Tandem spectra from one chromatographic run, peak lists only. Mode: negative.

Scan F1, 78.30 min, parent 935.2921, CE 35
- 459.0516 | 15;
- 579.2983 | 32;
- 623.2118 | 37;
- 651.1997 | 11;
- 677.2753 | 16;
- 743.2105 | 15;
- 771.2676 | 100;
- 787.3063 | 70;
- 797.1946 | 18;
- 815.1998 | 78

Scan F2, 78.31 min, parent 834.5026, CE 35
- 352.3171 | 25;
- 592.2585 | 15;
- 643.9977 | 21;
- 714.3674 | 25;
- 757.3636 | 46;
- 774.6238 | 25;
- 788.4920 | 17;
- 807.3437 | 33;
- 815.7475 | 71;
- 816.4204 | 100

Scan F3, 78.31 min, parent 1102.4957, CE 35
- 772.1824 | 64;
- 830.3824 | 49;
- 841.6829 | 83;
- 911.4242 | 100;
- 923.4270 | 40;
- 960.3345 | 69;
- 987.3914 | 56;
- 1006.2483 | 61;
- 1066.0249 | 85;
- 1088.3970 | 56

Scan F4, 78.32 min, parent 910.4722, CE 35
- 279.3141 | 27;
- 476.3010 | 100;
- 482.4045 | 3;
- 713.3127 | 6;
- 792.4415 | 4;
- 834.5959 | 7;
- 842.1792 | 4;
- 874.5126 | 7;
- 880.8172 | 3;
- 888.5308 | 7

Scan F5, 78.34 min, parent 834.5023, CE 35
- 623.5973 | 60;
- 664.4590 | 38;
- 686.2964 | 45;
- 687.6448 | 44;
- 746.4544 | 61;
- 788.5064 | 81;
- 790.1835 | 100;
- 799.8143 | 38;
- 817.2756 | 41;
- 819.3945 | 42

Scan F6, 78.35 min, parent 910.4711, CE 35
- 279.3071 | 41;
- 306.1430 | 3;
- 433.4488 | 4;
- 476.3023 | 100;
- 635.6497 | 4;
- 668.3727 | 3;
- 874.5392 | 5;
- 891.4941 | 4;
- 892.6810 | 6

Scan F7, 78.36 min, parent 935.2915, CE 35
- 579.3220 | 31;
- 623.3005 | 30;
- 651.1218 | 14;
- 743.3116 | 15;
- 771.2845 | 100;
- 772.3774 | 58;
- 787.3175 | 45;
- 788.3782 | 36;
- 815.1813 | 70;
- 816.2094 | 47

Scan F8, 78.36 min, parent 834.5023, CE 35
- 394.2061 | 18;
- 401.3699 | 48;
- 562.2717 | 60;
- 593.6007 | 28;
- 601.2906 | 37;
- 660.5524 | 19;
- 667.3953 | 33;
- 719.6630 | 27;
- 791.3417 | 64;
- 817.0873 | 100

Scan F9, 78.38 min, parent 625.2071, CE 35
- 313.1282 | 40;
- 433.2749 | 10;
- 461.2744 | 4;
- 487.2349 | 100;
- 505.1426 | 23

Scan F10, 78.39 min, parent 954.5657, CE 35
- 772.3365 | 2;
- 789.4891 | 5;
- 790.4438 | 21;
- 802.0881 | 2;
- 815.5219 | 23;
- 816.3271 | 100;
- 832.6957 | 4;
- 834.1496 | 29

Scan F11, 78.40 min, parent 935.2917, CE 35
- 459.1916 | 16;
- 579.2696 | 35;
- 623.2627 | 31;
- 624.3473 | 16;
- 771.2372 | 100;
- 772.3116 | 53;
- 787.3171 | 54;
- 788.3557 | 32;
- 815.1821 | 82;
- 816.1735 | 37

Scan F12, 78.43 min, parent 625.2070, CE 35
- 313.1531 | 47;
- 341.1888 | 3;
- 433.2887 | 8;
- 461.2055 | 5;
- 487.2640 | 100;
- 505.1042 | 21

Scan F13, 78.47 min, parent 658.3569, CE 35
- 363.0465 | 29;
- 459.1260 | 25;
- 487.3331 | 20;
- 528.9401 | 24;
- 583.4515 | 28;
- 594.3133 | 20;
- 606.4236 | 18;
- 612.5070 | 100;
- 640.2039 | 47;
- 642.3345 | 28

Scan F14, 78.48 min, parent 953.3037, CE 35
- 306.2111 | 2;
- 771.1390 | 4;
- 789.3253 | 21;
- 815.3648 | 100;
- 833.2849 | 29;
- 909.5381 | 3

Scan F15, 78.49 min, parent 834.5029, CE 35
- 307.1843 | 51;
- 401.3283 | 100;
- 528.5746 | 81;
- 544.3770 | 49;
- 642.7195 | 30;
- 697.0103 | 38;
- 697.6653 | 48;
- 726.2403 | 47;
- 789.7997 | 31;
- 791.1571 | 77

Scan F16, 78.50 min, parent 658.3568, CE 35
- 359.9202 | 7;
- 476.4986 | 45;
- 531.3511 | 55;
- 544.3782 | 12;
- 594.6020 | 8;
- 612.3001 | 100;
- 614.4396 | 36;
- 618.2888 | 7;
- 620.5140 | 8;
- 640.1609 | 9

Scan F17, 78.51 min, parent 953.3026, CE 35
- 771.3174 | 2;
- 789.3340 | 13;
- 815.3317 | 100;
- 833.2609 | 23

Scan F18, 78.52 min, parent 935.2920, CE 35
- 580.2514 | 28;
- 623.4130 | 27;
- 624.2999 | 27;
- 772.2680 | 100;
- 773.2576 | 60;
- 788.2888 | 52;
- 789.2971 | 48;
- 815.4979 | 27;
- 816.2698 | 75;
- 817.3715 | 49

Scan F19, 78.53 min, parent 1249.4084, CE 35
- 919.3578 | 5;
- 937.3239 | 50;
- 951.3528 | 6;
- 965.3033 | 8;
- 991.3904 | 7;
- 1057.4430 | 6;
- 1085.4038 | 13;
- 1110.3098 | 8;
- 1111.3694 | 27;
- 1129.3479 | 100

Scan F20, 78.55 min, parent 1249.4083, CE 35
- 919.2579 | 8;
- 935.4619 | 8;
- 937.2324 | 62;
- 965.3767 | 8;
- 991.2196 | 9;
- 1057.2963 | 7;
- 1085.2881 | 16;
- 1110.3567 | 7;
- 1111.4399 | 34;
- 1129.2080 | 100

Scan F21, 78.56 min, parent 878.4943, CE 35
- 475.3316 | 81;
- 476.3162 | 61;
- 489.8610 | 51;
- 547.2947 | 99;
- 684.4597 | 84;
- 703.6807 | 62;
- 782.7395 | 66;
- 835.4423 | 100;
- 841.9470 | 68;
- 842.5860 | 46

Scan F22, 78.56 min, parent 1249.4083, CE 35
- 920.2108 | 7;
- 937.2715 | 69;
- 938.2767 | 31;
- 1057.4642 | 7;
- 1085.3293 | 19;
- 1086.4158 | 10;
- 1111.3660 | 61;
- 1112.4008 | 23;
- 1129.2563 | 100;
- 1130.3420 | 63

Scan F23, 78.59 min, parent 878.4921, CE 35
- 359.9654 | 69;
- 476.4886 | 73;
- 560.4051 | 70;
- 636.3166 | 45;
- 701.1762 | 58;
- 702.2371 | 77;
- 792.0280 | 63;
- 803.8399 | 45;
- 834.5363 | 43;
- 860.3474 | 100

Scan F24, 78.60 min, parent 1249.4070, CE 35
- 937.2981 | 58;
- 938.4231 | 24;
- 965.2745 | 6;
- 991.2603 | 11;
- 1085.3845 | 12;
- 1086.4672 | 9;
- 1111.3091 | 65;
- 1112.3693 | 16;
- 1129.2668 | 100;
- 1130.2756 | 45

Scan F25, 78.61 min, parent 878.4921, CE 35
- 279.2823 | 49;
- 343.3162 | 25;
- 476.3674 | 100;
- 514.9587 | 27;
- 544.2509 | 49;
- 715.4118 | 36;
- 741.3924 | 35;
- 762.3861 | 29;
- 832.9539 | 32;
- 835.6068 | 28

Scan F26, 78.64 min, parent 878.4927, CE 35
- 272.3097 | 40;
- 476.1155 | 35;
- 558.1577 | 36;
- 606.1688 | 35;
- 658.1517 | 47;
- 833.0681 | 33;
- 841.5545 | 31;
- 856.8197 | 36;
- 860.7149 | 100;
- 862.7354 | 86

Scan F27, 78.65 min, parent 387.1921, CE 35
- 113.8628 | 7;
- 165.1956 | 4;
- 178.0200 | 5;
- 203.1699 | 11;
- 272.1700 | 100;
- 300.2978 | 4;
- 341.2101 | 21;
- 343.2277 | 89;
- 369.1867 | 8;
- 371.1401 | 6

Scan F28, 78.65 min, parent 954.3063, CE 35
- 476.3533 | 95;
- 649.4370 | 3;
- 677.4833 | 4;
- 695.1852 | 4;
- 789.3055 | 15;
- 815.2725 | 100;
- 816.3629 | 32;
- 833.2437 | 16;
- 834.3370 | 6;
- 909.4031 | 6

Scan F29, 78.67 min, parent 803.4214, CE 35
- 253.7421 | 8;
- 401.2038 | 18;
- 459.3951 | 11;
- 476.3425 | 11;
- 648.5397 | 20;
- 665.3361 | 100;
- 691.2232 | 12;
- 710.9885 | 8;
- 784.5406 | 36;
- 785.4230 | 30

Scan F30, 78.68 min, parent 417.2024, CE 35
- 146.8891 | 3;
- 205.1047 | 6;
- 221.1016 | 10;
- 272.2433 | 37;
- 290.3592 | 4;
- 355.3294 | 2;
- 373.3007 | 100;
- 385.4089 | 7;
- 399.3912 | 8

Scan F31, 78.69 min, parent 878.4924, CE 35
- 401.2192 | 15;
- 476.6684 | 14;
- 478.5437 | 14;
- 498.7310 | 21;
- 519.2471 | 14;
- 568.2962 | 100;
- 587.3071 | 26;
- 676.4003 | 13;
- 766.5274 | 33;
- 788.7160 | 19

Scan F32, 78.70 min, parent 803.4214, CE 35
- 401.3139 | 22;
- 476.4095 | 13;
- 571.9775 | 15;
- 598.6727 | 14;
- 638.3329 | 47;
- 651.1140 | 14;
- 666.2416 | 17;
- 741.6498 | 13;
- 758.0234 | 100;
- 758.7817 | 33

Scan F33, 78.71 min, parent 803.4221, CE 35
- 401.3082 | 100;
- 457.3632 | 20;
- 458.4003 | 13;
- 461.3058 | 13;
- 492.1534 | 24;
- 519.3281 | 16;
- 560.3091 | 14;
- 584.7086 | 15;
- 665.1610 | 48;
- 786.3998 | 13

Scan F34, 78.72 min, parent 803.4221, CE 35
- 396.2680 | 16;
- 401.2903 | 25;
- 402.3447 | 25;
- 666.2834 | 21;
- 703.9289 | 29;
- 726.2003 | 21;
- 758.5524 | 100;
- 759.2415 | 13;
- 785.2299 | 14;
- 786.5766 | 33

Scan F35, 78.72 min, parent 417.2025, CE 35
- 205.1714 | 10;
- 221.1880 | 14;
- 272.2155 | 41;
- 290.2087 | 5;
- 353.1527 | 2;
- 355.3614 | 2;
- 373.2873 | 100;
- 385.2720 | 7;
- 399.3429 | 5

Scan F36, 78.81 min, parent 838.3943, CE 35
- 254.0616 | 18;
- 272.1191 | 100;
- 272.9301 | 6;
- 306.2040 | 14;
- 475.3073 | 5;
- 564.8361 | 8;
- 565.4473 | 65;
- 709.4482 | 9;
- 776.3034 | 10;
- 778.5994 | 5

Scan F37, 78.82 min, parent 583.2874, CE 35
- 253.1159 | 100;
- 287.0573 | 31;
- 298.0973 | 43;
- 495.4438 | 56;
- 507.4233 | 28;
- 515.1451 | 32;
- 537.0217 | 53;
- 539.3475 | 99;
- 547.3162 | 26;
- 555.2597 | 45

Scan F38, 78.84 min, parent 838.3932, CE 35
- 254.1790 | 23;
- 272.0877 | 81;
- 281.2755 | 4;
- 306.2824 | 6;
- 402.2349 | 4;
- 565.4560 | 100;
- 653.3517 | 5;
- 709.4717 | 9;
- 800.4927 | 3;
- 819.7844 | 21

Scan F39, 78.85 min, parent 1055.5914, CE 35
- 459.1740 | 49;
- 486.2404 | 44;
- 538.3269 | 33;
- 777.1202 | 39;
- 797.4869 | 54;
- 825.5829 | 37;
- 854.9645 | 32;
- 857.1365 | 58;
- 877.3401 | 42;
- 974.2185 | 100

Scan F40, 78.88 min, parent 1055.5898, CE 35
- 539.3209 | 44;
- 763.3140 | 61;
- 779.7406 | 37;
- 791.3873 | 34;
- 796.2949 | 62;
- 797.3816 | 100;
- 950.8727 | 47;
- 993.2839 | 43;
- 1019.6655 | 40;
- 1037.3997 | 75

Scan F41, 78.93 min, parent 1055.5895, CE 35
- 538.3145 | 26;
- 675.3123 | 31;
- 703.3134 | 41;
- 726.4205 | 34;
- 798.4202 | 100;
- 877.4781 | 41;
- 919.4392 | 25;
- 936.4858 | 47;
- 1010.0319 | 29;
- 1040.9380 | 35

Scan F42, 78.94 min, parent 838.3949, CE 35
- 254.1002 | 8;
- 272.2252 | 100;
- 273.2498 | 14;
- 565.4278 | 48;
- 566.5507 | 64;
- 686.6991 | 6;
- 709.2368 | 9;
- 776.2940 | 8;
- 795.2006 | 7;
- 803.4744 | 6

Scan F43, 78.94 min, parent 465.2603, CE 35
- 252.0262 | 2;
- 253.1408 | 3;
- 269.0279 | 4;
- 338.2735 | 13;
- 378.4243 | 4;
- 389.4143 | 22;
- 406.4239 | 8;
- 421.3349 | 100;
- 447.3983 | 16

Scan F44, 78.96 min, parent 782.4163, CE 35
- 234.9359 | 14;
- 305.1930 | 13;
- 384.0539 | 20;
- 415.3344 | 19;
- 452.4624 | 34;
- 620.0183 | 20;
- 653.2193 | 100;
- 676.6955 | 16;
- 708.4827 | 10;
- 736.5696 | 28

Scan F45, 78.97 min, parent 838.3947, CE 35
- 254.2476 | 10;
- 272.2006 | 100;
- 346.3085 | 6;
- 463.7421 | 6;
- 565.3790 | 54;
- 566.4771 | 21;
- 684.7435 | 9;
- 792.9075 | 9;
- 803.1581 | 7;
- 821.1917 | 10

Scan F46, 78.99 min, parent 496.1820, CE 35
- 175.0404 | 100;
- 238.2334 | 26;
- 403.4328 | 27;
- 417.4141 | 31;
- 433.4496 | 27;
- 457.1632 | 23;
- 460.1875 | 40;
- 464.1574 | 24;
- 468.4521 | 18;
- 480.2676 | 27

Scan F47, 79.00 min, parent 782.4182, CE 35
- 293.3447 | 27;
- 305.1118 | 27;
- 397.2560 | 26;
- 444.3318 | 23;
- 452.4473 | 25;
- 528.3735 | 20;
- 653.0782 | 100;
- 720.5913 | 25;
- 746.4201 | 33;
- 763.8586 | 24

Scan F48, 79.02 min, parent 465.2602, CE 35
- 238.1040 | 4;
- 269.2461 | 5;
- 338.2361 | 15;
- 378.3712 | 4;
- 389.3971 | 22;
- 406.2722 | 13;
- 419.4619 | 5;
- 421.3411 | 100;
- 433.3445 | 7;
- 447.2238 | 10

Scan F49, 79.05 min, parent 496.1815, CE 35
- 175.0276 | 100;
- 238.1046 | 21;
- 267.0666 | 22;
- 290.9775 | 21;
- 343.3105 | 31;
- 411.3374 | 27;
- 450.0356 | 83;
- 452.7556 | 30;
- 458.1733 | 25;
- 459.3904 | 45

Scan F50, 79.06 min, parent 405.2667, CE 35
- 209.0492 | 9;
- 312.7247 | 2;
- 341.4025 | 26;
- 355.2409 | 3;
- 359.2675 | 100;
- 361.2832 | 12;
- 373.3139 | 5;
- 377.4046 | 3;
- 387.3251 | 26;
- 388.3395 | 4

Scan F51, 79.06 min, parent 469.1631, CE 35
- 174.9352 | 100;
- 289.3349 | 5;
- 401.3244 | 4;
- 414.5027 | 5;
- 423.0655 | 32;
- 423.7381 | 8;
- 425.4416 | 7;
- 450.3970 | 12;
- 451.3706 | 12;
- 452.2295 | 6

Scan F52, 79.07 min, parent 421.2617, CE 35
- 227.1749 | 11;
- 243.2246 | 7;
- 325.2903 | 42;
- 339.3552 | 20;
- 341.2836 | 17;
- 357.2661 | 100;
- 375.1056 | 29;
- 377.3692 | 14;
- 398.3399 | 8;
- 403.3577 | 21

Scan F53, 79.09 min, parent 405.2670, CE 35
- 209.1249 | 9;
- 341.4043 | 25;
- 355.2914 | 10;
- 359.2859 | 100;
- 361.3470 | 17;
- 363.2620 | 2;
- 373.4123 | 14;
- 387.4023 | 24;
- 388.3107 | 5;
- 389.6570 | 4

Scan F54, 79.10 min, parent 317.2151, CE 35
- 299.2613 | 100

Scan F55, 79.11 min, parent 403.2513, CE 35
- 204.1884 | 4;
- 243.1840 | 4;
- 339.3333 | 51;
- 357.1255 | 100;
- 359.4047 | 23;
- 369.3249 | 5;
- 371.1261 | 5;
- 371.7478 | 3;
- 385.1846 | 17;
- 387.3427 | 5

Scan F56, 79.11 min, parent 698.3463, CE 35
- 254.1034 | 59;
- 272.1038 | 77;
- 306.2269 | 69;
- 425.3713 | 100;
- 440.3282 | 48;
- 473.2909 | 34;
- 569.3037 | 65;
- 638.7709 | 39;
- 652.3870 | 63;
- 680.1877 | 58

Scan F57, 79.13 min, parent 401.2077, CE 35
- 165.1451 | 10;
- 192.0460 | 6;
- 203.1836 | 18;
- 234.2293 | 5;
- 246.1674 | 7;
- 271.2286 | 12;
- 272.2676 | 21;
- 314.2847 | 11;
- 355.1933 | 6;
- 357.3160 | 100

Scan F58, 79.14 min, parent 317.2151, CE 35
- 299.2516 | 100;
- 301.3824 | 4

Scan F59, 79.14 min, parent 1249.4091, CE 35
- 773.3256 | 18;
- 817.2719 | 12;
- 919.2380 | 63;
- 936.5303 | 10;
- 937.3967 | 50;
- 1085.5757 | 22;
- 1093.5181 | 15;
- 1110.5327 | 51;
- 1111.3284 | 100;
- 1129.3101 | 30

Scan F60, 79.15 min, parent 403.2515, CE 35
- 271.1320 | 2;
- 307.1079 | 3;
- 315.3317 | 4;
- 331.3829 | 2;
- 339.3356 | 43;
- 341.2579 | 2;
- 357.3176 | 100;
- 359.3549 | 25;
- 364.8093 | 2;
- 385.3582 | 19

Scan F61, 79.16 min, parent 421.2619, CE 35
- 321.1243 | 13;
- 325.4023 | 45;
- 331.2859 | 9;
- 339.3872 | 11;
- 341.2984 | 9;
- 357.3573 | 100;
- 358.7505 | 10;
- 375.0177 | 38;
- 377.3299 | 15;
- 403.3513 | 18

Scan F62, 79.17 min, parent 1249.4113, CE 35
- 755.2864 | 13;
- 773.3567 | 23;
- 799.3647 | 11;
- 919.1761 | 48;
- 936.3932 | 16;
- 937.3475 | 32;
- 964.9224 | 12;
- 1110.2920 | 19;
- 1111.4333 | 100;
- 1129.3159 | 34

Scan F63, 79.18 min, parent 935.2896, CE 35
- 381.1048 | 7;
- 622.3308 | 6;
- 623.3757 | 100;
- 677.4454 | 9;
- 755.2525 | 18;
- 771.2933 | 31;
- 787.3632 | 13;
- 797.3929 | 22;
- 815.2156 | 21;
- 891.4000 | 5

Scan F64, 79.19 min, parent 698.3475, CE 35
- 253.9941 | 100;
- 272.1575 | 66;
- 393.0007 | 19;
- 425.3364 | 97;
- 491.5053 | 31;
- 559.3984 | 25;
- 569.7543 | 15;
- 654.3110 | 29;
- 679.6178 | 54;
- 680.2812 | 95

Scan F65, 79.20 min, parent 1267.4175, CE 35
- 775.4728 | 5;
- 861.2415 | 4;
- 935.2013 | 5;
- 936.3914 | 6;
- 965.2809 | 6;
- 1107.1348 | 17;
- 1121.5637 | 4;
- 1129.4441 | 100;
- 1147.2430 | 11;
- 1207.9945 | 6

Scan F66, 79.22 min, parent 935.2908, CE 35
- 381.1771 | 11;
- 609.3442 | 7;
- 623.1990 | 100;
- 677.3378 | 9;
- 743.3941 | 8;
- 755.2615 | 15;
- 771.2148 | 28;
- 787.3666 | 14;
- 797.3865 | 14;
- 815.1922 | 38

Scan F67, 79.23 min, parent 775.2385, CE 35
- 325.0598 | 34;
- 445.1157 | 17;
- 462.2159 | 100;
- 463.1462 | 77;
- 611.3525 | 23;
- 637.1120 | 97;
- 673.3589 | 30;
- 728.5555 | 21;
- 729.6976 | 55;
- 731.2402 | 21

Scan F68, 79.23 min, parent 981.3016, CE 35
- 398.4267 | 33;
- 504.1709 | 31;
- 519.2665 | 24;
- 675.3278 | 42;
- 822.7019 | 47;
- 843.6080 | 52;
- 875.5984 | 24;
- 936.6299 | 38;
- 938.0575 | 31;
- 963.1545 | 100

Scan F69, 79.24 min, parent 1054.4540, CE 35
- 486.3118 | 16;
- 504.3369 | 6;
- 536.6865 | 5;
- 538.2302 | 48;
- 583.5519 | 12;
- 752.2434 | 5;
- 796.3500 | 100;
- 1010.2506 | 6;
- 1026.8129 | 10;
- 1036.4648 | 8

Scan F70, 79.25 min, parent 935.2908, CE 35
- 623.3656 | 100;
- 624.3536 | 92;
- 677.3992 | 21;
- 744.4085 | 19;
- 755.3520 | 15;
- 771.1733 | 23;
- 772.2947 | 45;
- 797.3267 | 16;
- 815.4059 | 47;
- 816.3915 | 25

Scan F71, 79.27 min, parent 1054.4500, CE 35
- 383.1502 | 5;
- 486.2794 | 10;
- 504.1995 | 10;
- 538.2305 | 32;
- 718.7357 | 6;
- 752.4758 | 6;
- 778.3137 | 7;
- 796.3300 | 100;
- 1020.5933 | 5;
- 1036.3250 | 5

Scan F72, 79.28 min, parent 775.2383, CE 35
- 315.2661 | 48;
- 329.0356 | 28;
- 445.1099 | 38;
- 462.2413 | 100;
- 463.2001 | 45;
- 637.0844 | 83;
- 676.2790 | 17;
- 728.5721 | 28;
- 729.7222 | 26;
- 753.0344 | 23

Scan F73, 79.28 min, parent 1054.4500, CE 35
- 504.2816 | 16;
- 505.3129 | 18;
- 538.2864 | 66;
- 539.3292 | 27;
- 752.8444 | 20;
- 779.4835 | 17;
- 796.6382 | 100;
- 797.5022 | 77;
- 1011.4506 | 17;
- 1037.3694 | 23

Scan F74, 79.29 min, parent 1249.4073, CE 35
- 919.3418 | 7;
- 937.3337 | 3;
- 1111.3601 | 100;
- 1112.3357 | 6;
- 1129.3630 | 3

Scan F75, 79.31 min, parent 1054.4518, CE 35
- 505.3210 | 8;
- 538.2384 | 66;
- 539.1238 | 21;
- 753.4622 | 8;
- 779.4506 | 14;
- 796.3727 | 100;
- 797.3585 | 79;
- 1011.3187 | 21;
- 1036.4583 | 8;
- 1037.3821 | 9

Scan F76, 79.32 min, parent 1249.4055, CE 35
- 919.2537 | 5;
- 937.2717 | 4;
- 938.2832 | 3;
- 1111.3416 | 100;
- 1112.4213 | 11;
- 1129.1625 | 3;
- 1130.0907 | 2

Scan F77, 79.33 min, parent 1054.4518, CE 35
- 538.2227 | 58;
- 539.2262 | 14;
- 540.2230 | 26;
- 667.3202 | 13;
- 754.3790 | 10;
- 780.3915 | 9;
- 796.2623 | 25;
- 797.2766 | 92;
- 798.3160 | 100;
- 1037.8964 | 14

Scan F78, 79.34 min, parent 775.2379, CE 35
- 329.0336 | 48;
- 462.0984 | 79;
- 463.1692 | 100;
- 464.1022 | 46;
- 604.1988 | 23;
- 638.2366 | 45;
- 654.0006 | 18;
- 729.5712 | 35;
- 730.7866 | 21;
- 732.4592 | 24

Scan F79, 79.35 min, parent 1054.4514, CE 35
- 504.2958 | 11;
- 505.2471 | 15;
- 506.2031 | 10;
- 538.2990 | 26;
- 539.1530 | 9;
- 540.1848 | 23;
- 796.2208 | 31;
- 797.3341 | 73;
- 798.2640 | 100;
- 1038.3771 | 20

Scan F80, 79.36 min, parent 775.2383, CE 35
- 315.1047 | 26;
- 392.1209 | 24;
- 462.4060 | 56;
- 463.3568 | 100;
- 503.3948 | 34;
- 504.4446 | 38;
- 637.9993 | 29;
- 729.5704 | 35;
- 730.4929 | 56;
- 759.9171 | 41

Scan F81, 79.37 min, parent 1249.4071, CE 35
- 919.9408 | 3;
- 937.2894 | 2;
- 938.5702 | 2;
- 1111.3936 | 20;
- 1112.3962 | 100;
- 1113.4794 | 8;
- 1130.4373 | 5

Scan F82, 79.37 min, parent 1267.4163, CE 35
- 776.2073 | 15;
- 830.2181 | 22;
- 1105.9720 | 18;
- 1107.0574 | 30;
- 1115.2266 | 23;
- 1128.5065 | 31;
- 1129.3606 | 100;
- 1145.0806 | 15;
- 1197.9564 | 22;
- 1251.9111 | 19

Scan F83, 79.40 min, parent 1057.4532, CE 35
- 487.2815 | 40;
- 488.0254 | 23;
- 505.4252 | 36;
- 538.2780 | 24;
- 539.4375 | 25;
- 540.1827 | 39;
- 797.4686 | 34;
- 798.3468 | 85;
- 799.3495 | 100;
- 1020.9094 | 28

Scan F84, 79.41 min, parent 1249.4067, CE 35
- 773.4549 | 2;
- 920.2871 | 5;
- 921.4177 | 2;
- 938.4845 | 5;
- 1086.4574 | 4;
- 1111.5905 | 21;
- 1112.4198 | 100;
- 1113.4238 | 9;
- 1129.6340 | 5;
- 1130.6648 | 5

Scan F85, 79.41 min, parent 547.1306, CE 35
- 175.0583 | 61;
- 291.3050 | 15;
- 371.1981 | 48;
- 387.3351 | 27;
- 389.2966 | 100;
- 420.3533 | 16;
- 467.1562 | 20;
- 485.3546 | 28;
- 503.3502 | 26;
- 529.1666 | 91

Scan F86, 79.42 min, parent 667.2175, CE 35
- 268.9656 | 13;
- 325.3416 | 18;
- 336.9301 | 10;
- 352.7557 | 9;
- 358.0763 | 27;
- 473.1948 | 100;
- 549.2914 | 15;
- 621.3621 | 22;
- 622.5548 | 11;
- 649.3315 | 19

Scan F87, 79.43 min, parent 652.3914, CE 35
- 464.4911 | 23;
- 497.4652 | 18;
- 498.1832 | 19;
- 509.1113 | 19;
- 545.2935 | 20;
- 553.3322 | 19;
- 562.3171 | 20;
- 564.4785 | 42;
- 606.2816 | 100;
- 624.9594 | 21

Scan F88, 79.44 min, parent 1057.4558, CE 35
- 506.3939 | 18;
- 539.1708 | 33;
- 540.1578 | 27;
- 737.4096 | 12;
- 754.5886 | 9;
- 797.4858 | 14;
- 798.5161 | 100;
- 799.3070 | 31;
- 937.4231 | 12;
- 1013.3795 | 14

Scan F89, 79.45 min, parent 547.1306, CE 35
- 174.9936 | 58;
- 237.0923 | 13;
- 319.3063 | 13;
- 389.2296 | 100;
- 407.2799 | 35;
- 467.0455 | 13;
- 485.3581 | 19;
- 501.2230 | 15;
- 528.0627 | 12;
- 529.2608 | 47

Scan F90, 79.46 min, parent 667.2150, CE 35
- 473.3022 | 100;
- 503.3183 | 28;
- 505.1910 | 63;
- 547.5397 | 48;
- 586.5054 | 27;
- 605.6484 | 29;
- 622.4836 | 27;
- 638.7187 | 35;
- 648.1364 | 27;
- 649.1199 | 78

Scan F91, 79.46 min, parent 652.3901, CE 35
- 225.1838 | 28;
- 369.3081 | 45;
- 565.8909 | 67;
- 584.0384 | 28;
- 589.9343 | 34;
- 598.3880 | 30;
- 605.7542 | 100;
- 606.5611 | 53;
- 608.8468 | 68;
- 622.5825 | 66

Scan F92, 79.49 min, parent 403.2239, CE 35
- 328.2204 | 10;
- 339.3239 | 7;
- 357.2424 | 10;
- 359.3157 | 4;
- 371.2832 | 100;
- 385.0270 | 3

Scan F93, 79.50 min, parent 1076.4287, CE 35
- 560.2573 | 93;
- 745.1008 | 29;
- 791.1232 | 17;
- 818.0811 | 100;
- 897.4215 | 17;
- 919.9999 | 18;
- 923.4209 | 13;
- 938.2273 | 37;
- 956.4763 | 13;
- 1039.9390 | 8

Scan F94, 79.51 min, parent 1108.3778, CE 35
- 503.5797 | 8;
- 592.2216 | 31;
- 656.4049 | 12;
- 718.2492 | 11;
- 832.1611 | 24;
- 850.1211 | 100;
- 935.6880 | 14;
- 954.3892 | 9;
- 968.2188 | 17;
- 1044.3328 | 27

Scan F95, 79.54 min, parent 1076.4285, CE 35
- 508.1299 | 43;
- 541.9077 | 31;
- 560.1746 | 55;
- 664.2695 | 17;
- 762.6678 | 28;
- 818.2446 | 100;
- 938.6409 | 17;
- 1030.1294 | 22;
- 1044.0457 | 21;
- 1058.1646 | 17

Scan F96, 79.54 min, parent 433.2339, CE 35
- 153.0684 | 9;
- 233.0164 | 8;
- 237.1783 | 10;
- 306.2959 | 11;
- 357.3958 | 18;
- 358.3043 | 10;
- 371.2113 | 7;
- 389.2983 | 100;
- 401.3682 | 33;
- 415.3651 | 13

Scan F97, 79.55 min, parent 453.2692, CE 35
- 174.9108 | 3;
- 407.3860 | 100;
- 435.1466 | 7

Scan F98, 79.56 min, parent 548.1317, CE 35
- 174.8954 | 64;
- 254.0440 | 19;
- 306.2461 | 35;
- 390.3513 | 100;
- 448.2151 | 19;
- 501.7947 | 42;
- 502.3983 | 25;
- 504.3060 | 46;
- 529.5386 | 47;
- 530.2484 | 32

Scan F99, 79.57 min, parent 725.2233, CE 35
- 255.2941 | 4;
- 369.0123 | 2;
- 391.3706 | 2;
- 517.2238 | 12;
- 531.2449 | 100;
- 549.3281 | 4;
- 553.4017 | 7;
- 681.3745 | 2;
- 706.7711 | 2

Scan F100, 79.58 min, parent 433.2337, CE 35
- 152.8829 | 6;
- 237.2023 | 11;
- 306.3403 | 18;
- 357.3372 | 27;
- 358.2868 | 9;
- 374.2177 | 7;
- 387.2245 | 15;
- 389.3122 | 100;
- 401.3469 | 53;
- 415.2796 | 24

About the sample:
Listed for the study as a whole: Petroselinum crispum, blank sample
Instrument: LTQ-FT (Thermo Fisher Scientific)
Run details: treatment: cultivation shelf grown; organism: Petroselinum crispum; tissue: root
Title: LC-MS analysis of parsley
